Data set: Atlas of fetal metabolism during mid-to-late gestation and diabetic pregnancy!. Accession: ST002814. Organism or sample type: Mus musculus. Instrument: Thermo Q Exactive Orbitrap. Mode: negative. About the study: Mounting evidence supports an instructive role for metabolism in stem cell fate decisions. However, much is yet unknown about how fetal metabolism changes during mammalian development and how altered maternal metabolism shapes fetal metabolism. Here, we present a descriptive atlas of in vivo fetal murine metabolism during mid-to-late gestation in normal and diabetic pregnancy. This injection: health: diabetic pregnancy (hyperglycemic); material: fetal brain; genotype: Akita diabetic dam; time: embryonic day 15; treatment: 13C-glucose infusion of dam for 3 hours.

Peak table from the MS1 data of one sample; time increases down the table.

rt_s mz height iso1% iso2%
471 245.0555 9.7e4 - -
471 472.1348 8.8e4 - -
471 152.0007 8.8e4 - -
471 361.1006 8.7e4 - -
471 170.0330 8.0e4 - -
471 293.0985 7.4e4 - -
471 213.9656 7.3e4 - -
471 214.0369 7.0e4 - -
471 244.1099 5.8e4 - -
471 294.1013 5.8e4 - -
471 244.1556 5.6e4 - -
471 287.1004 5.5e4 - -
471 182.0305 5.3e4 - -
471 637.1914 5.2e4 - -
471 512.1758 4.8e4 - -
471 317.0869 4.7e4 - -
471 182.0841 4.7e4 - -
471 236.0298 4.4e4 - -
471 106.0406 3.6e4 - -
471 309.0674 3.1e4 - -
471 72.0076 2.8e4 - -
473 84.0076 2.7e5 - -
473 228.0632 2.5e5 - -
473 147.0418 2.2e5 - -
473 148.0999 1.8e5 - -
473 148.0452 1.7e5 - -
473 147.0960 1.6e5 - -
473 98.9724 1.5e5 - -
473 168.0266 1.5e5 - -
473 226.0475 1.5e5 - -
473 247.0926 1.5e5 - -
473 182.9545 1.4e5 - -
473 183.0298 1.4e5 - -
473 333.1241 1.2e5 - -
473 147.0014 1.1e5 - -
473 146.0198 1.1e5 - -
473 149.0483 9.7e4 - -
473 169.0298 9.1e4 - -
473 148.0564 9.0e4 - -
473 180.9509 8.7e4 - -
473 477.1665 7.8e4 - -
473 214.1314 7.0e4 - -
473 351.0932 6.4e4 - -
473 478.1698 6.0e4 - -
473 423.0287 5.8e4 - -
473 660.2323 5.8e4 - -
473 167.0337 5.5e4 - -
473 149.0334 5.4e4 - -
473 148.0261 5.3e4 - -
473 454.1258 5.1e4 - -
473 149.1035 5.1e4 - -
473 659.2293 4.7e4 - -
473 661.2362 4.6e4 - -
473 662.2395 4.6e4 - -
473 138.9788 4.1e4 - -
473 476.1634 3.8e4 - -
473 349.1192 3.7e4 - -
473 102.0822 3.6e4 - -
476 548.1890 1.3e5 - -
476 244.0686 1.3e5 - -
476 148.0983 1.3e5 - -
476 96.9716 1.3e5 - -
476 294.0504 1.2e5 - -
476 154.0259 1.2e5 - -
476 343.0897 1.1e5 - -
476 146.0276 8.4e4 - -
476 136.0417 8.2e4 - -
476 250.0924 6.1e4 - -
476 337.1274 6.0e4 - -
476 209.0687 5.4e4 - -
476 266.0404 5.2e4 - -
476 171.0363 3.1e4 - -
476 844.3021 2.7e4 - -
479 174.0549 2.7e5 - -
479 174.0230 1.8e5 - -
479 146.0517 1.6e5 - -
479 308.0615 7.4e4 - -
479 304.1143 3.8e4 - -
479 324.0565 3.6e4 - -
483 334.1247 2.3e5 - -
483 272.0534 1.3e5 - -
483 343.1263 1.1e5 - -
483 132.0688 1.0e5 - -
483 132.0233 8.1e4 - -
483 96.9806 7.9e4 - -
483 142.0494 7.6e4 - -
483 357.1537 7.5e4 - -
483 382.0994 5.0e4 - -
483 132.0075 2.2e4 - -
486 174.0497 2.6e5 - -
486 315.0951 2.3e5 35 22
486 357.1057 2.3e5 - -
486 116.0055 7.5e4 - -
486 217.0819 4.6e4 - -
486 117.0088 3.3e4 - -
486 296.0813 3.1e4 - -
489 174.0268 1.7e5 - -
489 132.0340 9.0e4 - -
489 397.1286 8.4e4 - -
489 329.0596 8.2e4 - -
489 236.0766 7.3e4 - -
489 304.0776 7.1e4 - -
489 283.0974 5.9e4 - -
489 191.0463 5.6e4 - -
489 392.0952 4.9e4 - -
489 243.0978 4.7e4 - -
489 287.0494 4.7e4 - -
489 371.0698 4.3e4 - -
489 379.0876 2.5e4 - -
489 401.0142 2.4e4 - -
492 131.0335 1.2e5 - -
492 196.0212 9.2e4 - -
492 154.0109 7.6e4 - -
492 132.0237 7.4e4 - -
492 159.0285 6.4e4 - -
492 374.0848 4.7e4 - -
492 303.0582 2.4e4 - -
495 304.0433 1.5e5 - -
495 182.9551 1.4e5 - -
495 162.0394 1.1e5 - -
495 349.0636 1.1e5 - -
495 190.9885 7.2e4 - -
495 305.0465 6.9e4 - -
495 132.0133 6.8e4 - -
495 341.1078 6.7e4 - -
495 191.0086 6.5e4 - -
495 354.0715 6.3e4 - -
495 549.0986 5.9e4 - -
495 307.0536 5.8e4 - -
495 191.0258 4.9e4 - -
495 147.0085 4.5e4 - -
495 304.0603 4.1e4 - -
495 308.0980 3.5e4 - -
495 268.0853 3.5e4 - -
495 129.0012 3.4e4 - -
495 144.0287 2.9e4 - -
495 155.0142 2.6e4 - -
495 94.9691 2.4e4 - -
498 162.0217 1.6e5 - -
498 206.0117 1.4e5 - -
498 343.0188 9.3e4 - -
498 274.1038 8.2e4 - -
498 558.0622 6.7e4 - -
498 192.9870 4.8e4 - -
498 194.0113 4.7e4 - -
498 165.0318 4.6e4 - -
498 209.0214 4.4e4 - -
498 248.9830 4.1e4 - -
498 209.0628 3.5e4 - -
498 468.1276 3.4e4 - -
498 208.9964 2.9e4 - -
498 112.0107 2.4e4 - -
498 94.9894 2.4e4 - -
498 134.9597 2.3e4 - -
501 150.9930 2.3e5 - -
501 366.0424 2.0e5 - -
501 409.0419 1.6e5 - -
501 427.0521 1.5e5 - -
501 96.9762 9.8e4 - -
501 224.0225 9.5e4 - -
501 203.0662 9.0e4 - -
501 191.0099 8.4e4 - -
501 337.0404 7.8e4 - -
501 355.0511 7.1e4 - -
501 190.9913 6.4e4 - -
501 372.9698 5.9e4 - -
501 260.0226 5.6e4 - -
501 364.9839 4.4e4 - -
501 391.0316 4.1e4 - -
501 408.0456 3.9e4 - -
501 208.0453 3.5e4 - -
501 152.9792 3.4e4 - -
501 225.0259 3.4e4 - -
501 96.9830 2.5e4 - -
501 143.0699 2.4e4 - -
504 182.8966 1.6e5 - -
504 229.0821 1.1e5 - -
504 390.9804 8.8e4 - -
504 313.0032 8.7e4 - -
504 190.9485 8.2e4 - -
504 393.0937 8.0e4 - -
504 302.9954 5.9e4 - -
504 184.8926 5.2e4 - -
504 294.9926 5.0e4 - -
504 425.0370 4.1e4 - -
504 128.9788 3.5e4 - -
504 421.1155 3.2e4 - -
504 94.9544 2.9e4 - -
504 105.9344 2.7e4 - -
508 316.0334 2.5e5 - -
508 258.0377 2.2e5 - -
508 232.0095 2.1e5 - -
508 171.0399 1.8e5 - -
508 120.9794 1.3e5 - -
508 817.1086 1.3e5 - -
508 515.0536 1.1e5 - -
508 628.0547 8.7e4 - -
508 533.0647 8.3e4 - -
508 305.5428 7.1e4 - -
508 211.0245 6.8e4 - -
508 144.0050 5.4e4 - -
508 305.0409 5.3e4 - -
508 362.0310 4.8e4 - -
508 425.7841 3.8e4 - -
508 326.0377 3.4e4 - -
508 417.0515 3.2e4 - -
508 399.0404 3.2e4 - -
508 184.0602 2.7e4 - -
508 328.0446 2.3e4 - -
508 282.0449 2.2e4 - -
508 312.0070 2.2e4 - -
508 166.0650 2.2e4 - -
508 204.9977 1.9e4 - -
511 637.0564 2.4e5 - -
511 120.0279 2.2e5 16 19
511 253.0493 1.5e5 - -
511 150.0386 1.4e5 - -
511 166.0132 1.3e5 - -
511 361.0168 1.2e5 - -
511 379.0275 9.5e4 - -
511 73.0280 8.8e4 - -
511 448.0032 8.4e4 - -
511 189.0504 7.8e4 - -
511 503.9978 5.7e4 - -
511 616.1479 5.1e4 - -
511 253.0128 4.6e4 - -
511 131.0246 4.5e4 - -
511 94.9915 4.2e4 - -
511 404.0589 3.7e4 - -
511 339.0562 3.7e4 - -
511 426.0449 3.7e4 - -
511 209.9929 3.5e4 - -
511 207.0500 3.2e4 - -
511 191.9962 2.9e4 - -
511 365.0514 2.5e4 - -
511 357.0666 2.0e4 - -
511 226.9530 1.9e4 - -
511 213.0771 1.6e4 - -
514 243.0267 2.5e5 - -
514 429.0309 1.9e5 - -
514 466.0000 1.3e5 23 -
514 430.0345 1.1e5 - -
514 290.9670 9.9e4 - -
514 431.0375 9.3e4 - -
514 168.9895 9.2e4 - -
514 400.0544 9.1e4 - -
514 140.0261 8.7e4 - -
514 286.0327 7.5e4 - -
514 212.5063 7.5e4 - -
514 202.0711 5.5e4 - -
514 147.0755 5.4e4 - -
514 151.0418 4.4e4 - -
514 589.0225 4.2e4 - -
514 274.0409 3.6e4 - -
514 447.9896 3.1e4 - -
514 171.9993 2.9e4 - -
514 158.9236 2.4e4 - -
514 106.5058 2.3e4 - -
517 139.9651 1.5e5 - -
517 398.1292 1.5e5 17 -
517 567.0394 1.4e5 24 -
517 492.0652 1.3e5 - -
517 323.0768 8.4e4 - -
517 146.0266 6.9e4 - -
517 467.0896 6.0e4 - -
517 184.9667 5.4e4 - -
517 464.0462 4.7e4 - -
517 888.1102 3.3e4 - -
517 247.0645 2.3e4 - -
517 255.0558 2.1e4 - -
520 219.9771 1.6e5 - -
520 708.0585 9.4e4 - -
520 233.0770 8.1e4 - -
520 295.0805 7.2e4 - -
520 260.0881 7.2e4 - -
520 849.0777 6.1e4 - -
520 633.0844 4.9e4 - -
520 447.0941 4.8e4 - -
520 308.0615 4.5e4 - -
520 331.0361 4.1e4 - -
520 284.2668 4.0e4 - -
520 332.0383 3.8e4 - -
520 182.9763 3.6e4 - -
520 182.9813 3.5e4 - -
520 464.0955 3.1e4 - -
520 192.0126 3.1e4 - -
520 990.0957 3.1e4 - -
520 350.0486 3.0e4 - -
520 248.0679 2.5e4 - -
520 78.9762 2.4e4 - -
520 95.9600 2.3e4 - -
523 161.9924 2.7e5 - -
523 140.0161 2.7e5 - -
523 704.0865 2.6e5 - -
523 444.0307 2.1e5 - -
523 563.0673 2.1e5 - -
523 845.1055 2.0e5 - -
523 141.0075 1.7e5 - -
523 140.0000 1.5e5 - -
523 340.9966 1.4e5 - -
523 190.0345 1.4e5 - -
523 139.9878 1.3e5 - -
523 140.0022 1.3e5 - -
523 167.9959 1.1e5 - -
523 351.0986 1.0e5 - -
523 585.0502 9.8e4 - -
523 986.1240 9.7e4 - -
523 223.9931 7.8e4 - -
523 726.0681 7.3e4 - -
523 180.0032 7.3e4 - -
523 201.0507 6.0e4 - -
523 195.9683 4.7e4 - -
523 276.0830 4.6e4 - -
523 172.0239 4.2e4 - -
523 464.0042 3.7e4 - -
523 539.1482 3.4e4 - -
523 317.1458 3.1e4 - -
523 254.0526 2.9e4 - -
523 118.9972 2.5e4 - -
523 179.9905 2.5e4 - -
523 177.9664 2.4e4 - -
523 171.0762 1.9e4 - -
527 102.0263 2.4e5 - -
527 347.0388 1.5e5 - -
527 217.9880 1.4e5 - -
527 103.0297 1.4e5 - -
527 219.0611 1.4e5 - -
527 407.1061 1.0e5 - -
527 149.0262 8.8e4 - -
527 303.0939 8.8e4 - -
527 140.0322 6.9e4 - -
527 161.0076 5.8e4 - -
527 184.8931 5.4e4 - -
527 264.0356 5.1e4 - -
527 160.0236 5.1e4 - -
527 295.9656 4.5e4 - -
527 231.0267 3.5e4 - -
527 448.1120 3.0e4 - -
527 78.9391 2.8e4 - -
527 114.9566 2.7e4 - -
527 313.1706 2.4e4 - -
527 171.1015 2.2e4 - -
527 308.1537 2.0e4 - -
527 123.9006 1.9e4 - -
530 379.0069 2.2e5 - -
530 140.0536 2.0e5 - -
530 221.0591 2.0e5 - -
530 163.0236 9.3e4 - -
530 246.0723 8.1e4 - -
530 274.1403 5.0e4 - -
530 302.0639 3.6e4 - -
530 94.9901 2.8e4 - -
533 322.0438 2.3e5 - -
533 259.9700 1.6e5 - -
533 297.9547 1.2e5 - -
533 400.9885 1.2e5 - -
533 364.0643 1.1e5 - -
533 498.9658 7.1e4 - -
533 336.0688 5.8e4 - -
533 240.0174 5.2e4 - -
533 194.9958 3.7e4 - -
533 184.9889 3.5e4 - -
533 179.9963 3.1e4 - -
536 357.9464 1.9e5 - -
536 287.9942 1.6e5 - -
536 229.0109 1.2e5 - -
536 523.9973 1.2e5 - -
536 103.0022 1.1e5 - -
536 574.9599 1.1e5 - -
536 291.0117 9.4e4 - -
536 217.0454 8.8e4 - -
536 203.0662 8.8e4 - -
536 400.0407 5.7e4 - -
536 377.9207 5.7e4 - -
536 420.0205 4.8e4 - -
536 596.9423 4.6e4 - -
536 96.9615 3.5e4 - -
536 182.9437 3.4e4 - -
536 136.9607 3.3e4 - -
539 238.8935 2.5e5 - -
539 140.9160 2.4e5 - -
539 387.1164 2.4e5 - -
539 397.0783 1.9e5 - -
539 133.0067 1.9e5 - -
539 96.9574 1.7e5 - -
539 433.9412 1.5e5 - -
539 182.9363 1.4e5 - -
539 280.0125 1.3e5 - -
539 404.0520 1.2e5 - -
539 182.8988 1.2e5 - -
539 531.9178 1.2e5 - -
539 122.9054 9.5e4 - -
539 196.8936 8.0e4 - -
539 326.9877 7.8e4 - -
539 96.9794 7.8e4 - -
539 379.0678 6.7e4 - -
539 553.9000 5.9e4 - -
539 336.8701 5.5e4 - -
539 440.0329 5.4e4 - -
539 396.0817 4.4e4 - -
